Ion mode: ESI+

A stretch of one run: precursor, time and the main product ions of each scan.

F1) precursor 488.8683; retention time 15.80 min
[
226.9527 100
216.9222 77
218.9195 49
226.9687 42
394.9958 30
225.0517 30
198.9503 20
226.0550 18
352.8989 18
227.9545 17
310.9424 17
350.8917 17
318.9427 15
349.6955 13
200.9526 12
286.9972 12
272.9854 12
391.3350 12
309.2468 11
328.8495 11
332.9931 11
311.0179 11
314.9901 11
342.0431 11
369.2026 11
225.0654 10
272.9424 10
295.0018 10
]

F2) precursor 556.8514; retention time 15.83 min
[
226.9530 100
216.9239 63
225.0540 44
361.0244 31
354.8939 30
352.8943 30
362.9289 28
294.9353 22
336.9312 21
371.2193 19
420.9742 16
336.8043 16
198.9590 16
200.9439 15
285.0303 15
294.9812 15
297.2846 15
306.8963 14
324.9860 14
420.8857 14
226.9827 14
284.9907 14
220.9347 13
218.9142 13
489.8059 13
284.9567 12
422.8933 12
216.9369 12
]

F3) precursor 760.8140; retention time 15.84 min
[
226.9530 100
216.9251 20
225.0549 17
200.9502 16
362.9249 13
430.9084 11
488.8677 8
624.8457 8
256.9597 8
394.9987 7
352.8998 7
346.9670 5
284.9580 5
488.9680 5
514.8630 5
361.0267 4
497.0089 4
568.9409 4
220.9338 4
379.9599 4
412.9823 4
428.9200 4
490.8627 4
556.8654 4
266.0793 4
295.9401 4
556.8846 4
693.8642 4
]

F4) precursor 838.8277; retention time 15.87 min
[
226.9519 100
362.9266 25
430.9178 18
702.8499 11
566.8871 9
634.8835 7
225.0500 6
702.9039 6
566.9030 5
226.9768 5
242.9256 5
361.0234 5
216.9213 5
267.1004 5
565.5232 4
497.0042 4
378.9252 4
284.9908 4
288.9211 4
227.9572 4
200.9542 3
488.8890 3
226.9317 3
228.9580 3
608.8765 3
654.9525 3
497.9530 3
294.9340 3
]

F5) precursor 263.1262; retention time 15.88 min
[
203.0725 100
204.0715 26
201.0264 23
203.0926 22
204.0893 20
247.0742 10
215.0381 10
229.1023 9
200.9070 9
221.0871 8
197.0247 7
202.0891 6
218.8327 5
215.0561 5
246.1944 5
206.8962 3
]

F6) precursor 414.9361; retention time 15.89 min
[
226.9514 100
413.2667 61
210.9776 38
225.0533 19
262.9346 18
345.0720 18
224.9338 17
346.0919 15
413.2855 14
235.0019 13
200.9873 12
413.3130 12
278.9307 12
372.0051 12
226.9825 11
311.0665 11
387.9839 11
224.8748 11
280.8977 11
287.0034 11
303.0462 11
327.3023 11
369.0703 11
209.1527 11
278.9052 11
304.9359 11
319.2682 11
396.3689 11
]

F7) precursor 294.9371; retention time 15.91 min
[
226.9539 100
203.0722 71
225.0460 59
225.0587 44
293.2585 13
285.9126 11
239.1313 11
204.0721 11
257.1707 10
247.2114 9
231.1272 9
237.0998 8
226.0701 7
264.1575 7
293.1799 7
226.9825 7
217.0451 6
265.9519 6
277.1975 6
227.9568 5
234.1344 4
227.1485 4
250.8713 4
]

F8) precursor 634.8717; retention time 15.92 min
[
226.9515 100
362.9273 86
430.9146 76
225.0546 47
361.0262 29
226.0532 13
294.9538 13
362.9611 10
498.8993 10
457.8866 8
226.9817 8
265.0473 8
365.0190 6
560.9229 6
302.9863 6
228.9620 6
498.0027 6
394.9218 5
315.0202 5
363.9284 5
496.9967 5
333.0504 5
294.9359 5
267.1012 5
363.0267 5
329.0212 5
490.8168 5
498.9932 5
]

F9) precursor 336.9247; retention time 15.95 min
[
225.0505 100
245.1183 96
245.1305 76
303.3056 54
254.8859 41
267.0993 38
215.9235 30
213.9351 28
250.8737 27
234.9385 26
278.8745 26
290.9249 25
302.2979 25
252.9438 24
256.2804 24
277.9116 23
290.3220 23
200.0054 22
268.2711 21
271.0993 21
199.8907 20
225.0677 20
265.1163 20
277.8886 20
237.8806 19
237.9845 19
207.8993 18
236.9513 18
]

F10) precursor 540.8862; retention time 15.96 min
[
336.9288 100
200.9528 55
226.9527 51
225.0519 24
404.9200 19
311.0312 18
407.0173 12
327.1942 12
268.9600 11
198.9503 11
336.9812 10
226.9894 10
268.9360 10
381.8032 10
330.8467 9
306.8934 9
316.7928 9
243.2274 8
294.9334 8
294.9453 7
226.9729 7
336.9956 7
270.9919 7
278.9077 6
378.8918 6
336.9648 6
218.9276 6
448.6851 6
]

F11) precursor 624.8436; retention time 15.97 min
[
226.9508 100
225.0524 56
420.8881 24
220.9368 24
352.8990 18
216.9210 17
424.8985 13
362.9288 13
327.0257 12
294.9413 11
569.3937 11
288.9202 10
430.9170 10
226.9733 10
362.9554 9
361.0265 9
256.9695 8
284.9540 8
386.8268 8
384.9893 8
352.9818 7
364.0365 7
403.0746 7
442.3026 7
329.2410 7
354.9026 7
421.9113 7
430.9013 7
]

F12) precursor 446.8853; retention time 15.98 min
[
226.9500 100
243.9450 38
242.9244 34
200.9546 32
335.0582 22
227.9498 21
293.0463 18
335.0243 16
381.1454 15
418.9702 14
407.0922 13
225.0493 12
308.9615 12
347.1837 12
312.9566 12
200.9656 12
332.0413 12
381.0976 12
200.9374 11
298.9853 11
381.0648 11
254.8977 11
225.0952 10
312.9079 10
315.1785 10
320.8867 10
320.9251 10
413.3677 10
]

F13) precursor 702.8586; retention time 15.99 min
[
226.9520 100
430.9140 83
362.9286 27
566.8943 18
498.8965 14
294.9432 8
225.0468 7
242.9245 7
430.9470 7
226.9946 6
498.9255 5
288.9203 5
227.9510 4
361.0225 4
361.0361 4
248.0365 4
265.0515 4
216.9211 4
499.9086 4
654.9328 4
634.8721 3
354.9134 3
431.9165 3
333.0490 3
]

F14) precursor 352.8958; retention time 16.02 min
[
226.9521 100
218.8654 35
338.3402 32
216.9238 25
321.3092 19
195.1234 19
246.1223 19
266.8939 19
226.9248 17
226.9801 17
281.1543 17
205.1209 17
208.8849 17
255.1739 17
322.9927 17
197.8937 16
216.9662 16
294.9229 16
215.9415 16
219.0320 16
202.1370 15
225.0516 15
226.8879 15
245.2489 15
283.0621 15
351.2545 15
351.2746 14
268.8908 14
]

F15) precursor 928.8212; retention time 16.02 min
[
226.9518 100
631.5671 99
599.5004 57
632.5717 36
600.5092 27
362.9232 14
430.9147 14
601.5077 11
216.9247 10
242.9259 10
200.9539 9
263.2365 9
319.2617 9
378.9001 8
226.9835 7
633.5754 7
362.9458 6
288.9232 6
294.9395 6
263.2458 6
420.8848 6
836.8636 6
225.0539 5
566.8890 5
227.9564 5
912.8112 5
270.9743 5
512.8588 4
]

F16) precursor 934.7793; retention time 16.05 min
[
226.9503 100
934.7905 92
430.9210 21
362.9276 20
430.9074 16
653.5436 13
653.5253 11
632.5753 11
498.8954 10
225.0560 8
498.9066 7
532.9443 6
654.5687 6
420.8852 5
653.5623 5
608.8745 5
843.8114 5
554.8806 5
226.9812 4
770.8531 4
267.9263 4
600.5747 4
619.8864 4
622.4867 4
629.8892 4
696.7320 4
384.8628 4
633.5790 4
]

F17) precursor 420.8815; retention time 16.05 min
[
226.9500 100
216.9225 99
218.9246 40
354.9941 18
355.0081 15
308.0016 14
418.2560 14
288.9241 14
306.9118 13
391.0292 12
236.0873 12
221.0871 11
294.9755 11
405.3151 11
245.1147 11
197.1278 10
305.1364 10
351.0259 10
216.0202 10
225.0608 10
234.9338 10
346.9841 10
402.3864 10
211.1188 10
273.1852 10
317.0619 10
272.9575 9
322.1027 9
]

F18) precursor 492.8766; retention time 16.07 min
[
288.9261 100
226.9521 47
225.0506 47
283.1712 31
284.9583 17
216.9253 17
293.0371 16
288.9448 14
296.3706 13
328.8412 12
448.3615 12
290.9301 12
354.9053 12
358.9190 12
356.0390 12
359.8997 12
239.0745 11
279.9005 11
404.8560 11
226.9848 11
368.4037 11
204.9587 10
207.1319 10
234.9667 10
301.8456 10
380.7481 10
424.7302 10
435.8505 10
]

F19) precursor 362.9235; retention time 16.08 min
[
226.9510 100
225.0534 38
226.9665 24
226.0582 22
227.1124 9
227.0512 8
227.9529 7
271.0968 7
197.9777 7
227.0240 6
321.0211 6
294.9387 6
296.8768 6
225.1205 6
241.0502 6
215.1099 6
277.8810 6
283.1265 6
296.8900 6
209.8950 5
194.9759 5
291.9205 5
194.9972 5
218.8667 5
227.0101 5
227.2108 5
260.9899 5
316.9828 5
]

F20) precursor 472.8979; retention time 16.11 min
[
200.9524 100
226.9539 42
200.9665 23
336.9275 23
294.9196 21
225.0573 16
413.2605 12
208.8793 12
267.0965 11
220.9324 10
200.9866 10
226.9813 9
361.0328 9
293.0262 8
407.0165 8
250.8992 8
216.9244 8
336.9501 7
218.9278 6
243.9465 6
280.8849 6
339.8976 6
269.1017 6
271.2430 6
245.7214 6
247.1224 6
352.9579 6
404.2002 6
]

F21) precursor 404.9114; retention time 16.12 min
[
200.9631 100
200.9511 62
226.9533 47
275.8893 31
195.1234 31
336.9331 26
225.0551 24
225.1412 23
311.0287 21
265.2733 21
307.2364 19
266.9164 18
267.0990 17
274.1399 17
223.0901 16
276.9809 16
224.2096 16
226.1852 16
227.1416 16
267.0640 16
315.0317 16
265.0465 15
271.0413 15
285.0177 15
360.3297 15
367.1847 15
368.7556 15
371.0639 15
]

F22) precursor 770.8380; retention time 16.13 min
[
226.9515 100
498.9054 18
362.9305 15
430.9170 15
566.8856 14
225.0521 10
216.9196 8
227.9546 6
430.9353 5
226.9917 5
200.9527 4
362.9717 4
242.9238 4
361.0280 4
379.9002 3
305.9204 3
484.9152 3
]

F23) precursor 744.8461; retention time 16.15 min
[
226.9518 100
200.9522 46
608.8730 16
294.9381 15
404.9184 14
685.4382 11
226.9732 10
403.0667 10
472.9056 8
270.9722 8
336.9236 7
225.0550 7
300.8942 7
540.8876 6
272.9467 6
634.9814 6
320.9644 6
472.9402 6
354.8947 5
218.9256 5
380.0318 5
611.1155 5
420.9792 5
612.8746 5
216.9250 5
337.0616 5
398.9627 5
267.1027 5
]

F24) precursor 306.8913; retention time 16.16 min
[
245.1205 100
246.1206 24
200.9808 17
211.1343 16
199.0065 14
211.0276 14
246.0839 14
247.1296 14
200.1591 12
217.8578 12
239.1668 12
289.1755 12
240.9385 11
264.9493 11
239.0674 11
262.1386 11
304.3026 10
213.0851 9
290.2516 9
225.0562 9
286.1456 9
223.0352 8
291.1233 7
247.2355 5
]

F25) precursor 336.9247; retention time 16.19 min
[
225.0528 100
245.1291 45
245.1183 32
267.0990 23
334.2766 21
208.8602 19
267.1265 18
280.9028 17
203.0696 17
213.1208 17
217.1038 17
262.8951 17
265.1512 17
270.9758 17
204.1049 16
234.9362 16
268.0957 15
224.8771 15
225.9136 15
226.9271 15
250.8955 15
207.8860 14
245.1482 14
278.2664 14
281.8940 14
321.2406 14
226.0586 13
243.8820 13
]

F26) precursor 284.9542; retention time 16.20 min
[
245.1284 100
207.1848 69
214.9236 67
215.1499 65
245.1554 60
268.1307 60
196.9731 58
209.0132 58
225.0424 58
241.8637 58
212.0651 56
268.1483 56
203.1416 54
219.1340 50
238.0861 50
240.2333 48
240.1455 46
206.1526 44
243.1128 44
253.2165 40
198.9676 38
199.0388 38
211.0921 35
218.9233 35
283.2063 33
201.1327 31
225.1205 31
226.0540 31
]

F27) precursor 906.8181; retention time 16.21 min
[
226.9525 100
362.9265 18
430.9176 11
225.0511 11
288.9219 10
225.0630 7
498.8994 7
361.0179 7
226.9759 7
770.8539 5
634.8723 5
442.8744 5
227.9563 5
361.0519 5
904.8291 4
225.0423 4
470.9184 4
488.8699 4
674.7808 4
702.8662 3
779.9534 3
844.8100 3
904.7283 3
586.9356 3
621.9425 3
270.9859 3
]

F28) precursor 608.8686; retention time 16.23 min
[
336.9265 100
226.9510 61
404.9122 54
200.9540 39
225.0546 33
288.9265 16
472.9034 14
361.0269 14
242.9309 11
265.0420 11
275.2576 9
294.9447 9
406.9487 8
247.0390 8
323.0181 8
362.9159 7
403.0831 7
226.0618 7
237.2224 7
337.9404 7
495.9148 7
355.0919 7
228.9563 7
581.0503 7
198.9590 7
330.0498 7
362.9275 7
467.9046 7
]

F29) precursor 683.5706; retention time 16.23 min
[
683.5778 100
226.9514 59
225.0521 24
226.9686 12
361.0400 11
288.9197 10
325.0135 8
249.0783 8
430.9200 7
495.2766 7
303.2354 6
420.8815 6
552.3484 6
198.9611 6
409.9222 6
393.0138 6
408.9909 6
362.9317 6
377.0041 6
414.9442 6
571.0254 5
408.9304 5
430.9038 5
333.0327 5
346.9670 5
200.9563 5
307.0013 5
378.9002 5
]

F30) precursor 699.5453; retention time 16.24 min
[
226.9542 100
430.9117 35
362.9280 28
225.0542 25
699.5541 25
226.9741 23
288.9197 21
498.8917 19
226.0547 17
361.0237 13
200.9562 11
430.9470 11
565.0125 8
430.8917 7
431.9188 7
424.9037 6
227.9549 6
369.3556 6
430.0342 6
256.9618 6
426.9041 6
227.0505 6
364.9557 6
566.8961 5
352.8990 5
328.9772 5
430.3168 5
492.8827 5
]

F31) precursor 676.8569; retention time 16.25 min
[
381.3536 100
226.9515 54
200.9520 27
225.0536 27
382.3523 26
255.2092 20
472.8998 14
404.9121 14
336.9324 12
379.3380 12
361.0224 9
263.2335 9
201.1622 8
362.9113 8
380.3350 7
255.2251 6
311.0361 6
243.2095 6
362.9218 6
288.9175 6
257.2325 6
661.5946 6
242.9601 5
540.8662 5
362.9410 5
226.9780 5
306.9977 5
472.9336 5
]

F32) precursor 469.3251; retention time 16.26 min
[
245.1185 100
246.1190 25
283.1751 23
226.9516 12
200.9514 11
225.0615 7
245.1484 6
284.1732 6
286.1454 6
262.9257 6
265.0480 6
336.9279 5
335.0900 4
413.2612 4
225.0507 4
263.1310 4
294.9196 3
451.3600 3
440.9467 3
]

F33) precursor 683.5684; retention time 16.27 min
[
683.5766 100
226.9522 30
225.0543 10
430.9147 6
267.1023 4
382.3510 4
663.4452 4
482.9161 4
498.8886 4
226.9771 3
362.9274 3
495.2665 3
226.9833 3
262.9224 3
294.9310 3
368.0663 3
362.9380 3
242.9243 2
549.8745 2
216.9263 2
288.9235 2
602.8558 2
332.9156 2
487.8983 2
549.0181 2
225.0754 2
398.8334 2
306.8823 2
]

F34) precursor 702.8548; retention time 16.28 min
[
226.9517 100
430.9122 57
362.9250 32
566.8893 18
498.9041 17
431.9164 11
225.0556 11
200.9523 8
361.0244 8
294.9380 7
699.5477 7
225.0681 6
564.9993 6
226.9191 6
226.9891 6
498.9302 5
227.9532 5
518.9820 4
318.9925 4
446.8893 4
267.1069 4
227.0002 4
200.9619 4
540.0264 4
198.9521 3
242.9219 3
256.9630 3
409.3880 3
]

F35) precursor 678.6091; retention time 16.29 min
[
381.3507 100
382.3530 37
255.2121 26
226.9495 26
381.3780 19
200.9543 14
661.5939 8
263.2322 8
430.9184 8
404.9154 7
311.2721 6
297.2646 6
663.4549 6
383.3607 6
256.2161 5
217.1956 5
336.9203 5
336.9326 5
472.8887 5
227.1807 4
662.5820 4
226.9708 4
662.6003 4
201.1595 4
225.0512 4
382.3871 4
472.9093 4
564.9789 4
]

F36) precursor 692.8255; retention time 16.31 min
[
226.9515 100
225.0525 75
216.9225 39
430.9115 29
362.9266 27
395.3654 27
420.8822 21
488.8695 19
361.0271 19
200.9478 18
420.8944 16
396.3694 15
424.8953 12
349.0480 11
226.9716 10
285.9594 10
225.0730 10
247.0274 10
488.9034 10
198.9580 10
293.0320 10
294.9350 10
284.9464 9
352.8972 9
203.0743 9
300.8943 9
647.0239 9
436.0276 9
]

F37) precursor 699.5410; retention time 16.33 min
[
226.9522 100
430.9128 82
699.5419 39
225.0489 31
498.9022 20
362.9244 19
226.9724 19
361.0269 17
216.9238 15
566.8831 14
566.8985 11
294.9334 10
200.9514 8
309.2776 8
497.0034 8
220.9357 8
198.9600 8
362.9529 7
200.9662 7
288.9238 7
220.9315 6
232.9110 5
508.8547 5
266.0790 5
470.8389 5
334.0180 5
452.8531 5
311.2975 4
]

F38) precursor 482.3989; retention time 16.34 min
[
283.1741 100
226.9488 99
345.0782 27
225.0609 25
283.2089 15
288.9245 14
284.1823 13
227.9532 13
278.9004 11
367.0571 11
375.2133 11
218.9225 10
211.0009 9
277.0742 9
285.0203 9
299.9814 8
379.0325 8
203.8535 8
221.1531 8
230.8596 8
231.1807 7
247.0285 7
255.9056 7
264.9493 7
385.0405 7
227.0055 7
251.7886 7
258.9930 7
]

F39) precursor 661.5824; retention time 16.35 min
[
226.9506 100
225.0559 31
362.9274 17
361.0248 15
327.0213 13
267.1023 12
381.3613 11
293.0390 10
387.9715 9
272.9527 9
402.9148 9
242.9907 8
492.9973 8
288.9261 8
238.9027 8
288.9126 8
352.8889 8
353.0262 8
448.0361 8
492.9030 8
216.9188 8
526.8470 8
456.9401 7
658.5190 7
294.9402 7
388.9819 7
294.9098 7
661.5875 7
]

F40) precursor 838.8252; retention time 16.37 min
[
226.9526 100
362.9258 18
430.9135 13
566.8807 13
226.9907 12
294.9426 9
702.8627 9
634.8826 8
225.0593 7
200.9533 6
227.9483 5
242.9267 4
634.8627 4
498.9050 4
770.8618 4
412.9788 4
563.5022 4
530.9121 4
398.8266 3
702.8926 3
402.9394 3
486.8878 3
294.0343 3
335.0285 3
]

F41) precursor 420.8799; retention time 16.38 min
[
216.9220 100
226.9525 75
225.0527 40
218.9212 23
239.1496 19
216.9420 16
245.1205 15
419.2605 12
225.0700 10
334.9514 10
265.1387 9
407.3363 9
322.9687 8
323.9708 8
354.8874 8
385.3770 8
195.1319 8
414.8380 8
227.0240 8
227.9753 8
235.9391 8
322.9989 8
208.9225 7
234.8822 7
251.0653 7
288.9204 7
351.1426 7
380.8855 7
]

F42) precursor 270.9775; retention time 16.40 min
[
225.0543 100
237.2129 25
225.1641 18
227.1047 18
226.2312 18
244.9062 18
210.1834 17
215.1346 17
269.2524 17
219.2065 16
225.1504 16
252.1653 14
222.0556 13
253.1459 13
197.1472 12
226.2174 12
238.9656 9
237.7508 8
204.2121 8
268.1658 8
254.1577 7
228.7826 6
]

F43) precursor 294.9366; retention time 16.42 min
[
226.9526 100
225.0520 59
203.0735 39
201.0459 10
221.0985 9
225.0815 9
276.2527 8
203.1110 8
197.9540 8
235.0582 8
227.9960 7
259.1162 7
204.0743 7
197.1364 7
217.0451 7
280.1208 6
241.0407 5
279.2350 5
267.9829 4
205.9527 4
225.9895 4
247.0117 4
209.0553 3
286.3347 3
]

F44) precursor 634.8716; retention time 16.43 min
[
226.9530 100
362.9244 59
430.9144 48
225.0529 32
361.0256 21
294.9275 10
226.9769 9
363.9334 8
498.9118 7
498.8957 7
431.9084 7
293.0461 6
325.0099 5
265.0448 5
226.0527 5
406.9804 4
364.9308 4
254.9221 4
200.9560 4
247.0370 4
566.8832 4
236.8988 4
456.9639 4
216.9225 4
362.9908 3
363.9986 3
414.2708 3
242.9252 3
]

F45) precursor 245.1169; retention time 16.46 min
[
203.0731 100
226.1765 89
202.0173 75
202.0956 46
199.1252 37
204.0699 35
245.1171 34
228.1001 31
198.1867 29
204.9762 29
200.0963 26
210.1656 23
199.1144 21
199.1857 13
211.8868 13
230.9550 8
243.1987 8
]

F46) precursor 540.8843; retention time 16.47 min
[
336.9278 100
200.9519 80
226.9508 68
404.9098 27
327.2007 25
404.9045 21
267.1002 20
330.8431 20
336.9522 20
226.9645 18
216.9228 15
225.0523 15
226.0479 15
226.9744 13
335.0283 13
328.2057 9
337.9322 9
243.2284 9
225.0815 9
336.0440 9
225.0614 8
247.0378 8
336.0309 8
296.9612 7
368.9997 7
306.9026 7
331.0082 6
394.1533 6
]

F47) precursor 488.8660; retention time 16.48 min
[
226.9540 100
225.0540 79
216.9229 50
284.9822 22
352.9026 22
284.9662 21
201.0449 17
198.9578 15
227.9521 15
361.0215 15
200.9526 14
218.9187 13
265.0440 13
225.0401 12
282.9786 12
377.9514 12
354.8787 11
439.0554 11
272.9378 11
422.9055 11
217.1782 10
334.9290 10
203.0892 10
204.9916 10
237.1894 10
318.7896 10
352.9751 10
200.9786 9
]

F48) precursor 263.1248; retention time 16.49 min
[
203.0708 100
204.0722 22
261.1333 14
215.0897 12
214.0314 12
245.0452 12
217.9866 11
261.2199 11
221.1031 11
216.9707 10
234.0993 10
205.0727 10
211.0676 10
247.1705 10
247.0309 10
201.0307 9
203.0936 9
205.0617 9
202.0282 7
213.0292 7
231.0387 7
219.1136 7
253.1848 7
249.1117 6
205.8912 6
207.0856 5
204.9631 4
209.8528 4
]

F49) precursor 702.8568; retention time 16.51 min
[
226.9512 100
430.9148 70
362.9271 28
498.9030 27
566.8906 19
225.0499 19
361.0269 11
242.9263 11
634.8780 6
227.9475 4
294.9390 4
227.9590 4
564.9918 4
432.9199 4
228.9577 4
294.0353 3
334.9302 3
315.0263 3
700.5615 3
372.8455 3
197.1387 3
]

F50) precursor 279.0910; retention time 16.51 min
[
279.0933 100
201.0461 16
219.0585 15
203.0739 5
202.0456 2
219.1068 2
201.0763 2
220.0585 2
227.0909 2
221.1031 2
195.9946 2
199.1469 2
205.0683 2
239.2402 2
248.0618 2
196.9989 2
220.9278 2
218.0408 1
247.0670 1
260.2312 1
226.8971 1
212.1855 1
213.8769 1
198.1522 1
202.0717 1
258.3037 1
201.1349 1
]

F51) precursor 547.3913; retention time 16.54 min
[
305.1385 100
226.9520 37
225.0526 18
306.1407 15
323.1630 12
345.0575 12
361.0342 11
365.1459 11
323.1432 11
435.0459 11
318.7936 10
305.1691 9
522.0626 9
435.0529 8
288.9193 8
220.9398 7
354.8159 6
336.8015 6
362.9270 6
323.0954 6
362.9202 6
247.0343 5
216.9211 5
242.9204 5
268.9802 5
327.0088 5
333.0322 4
294.9393 4
]
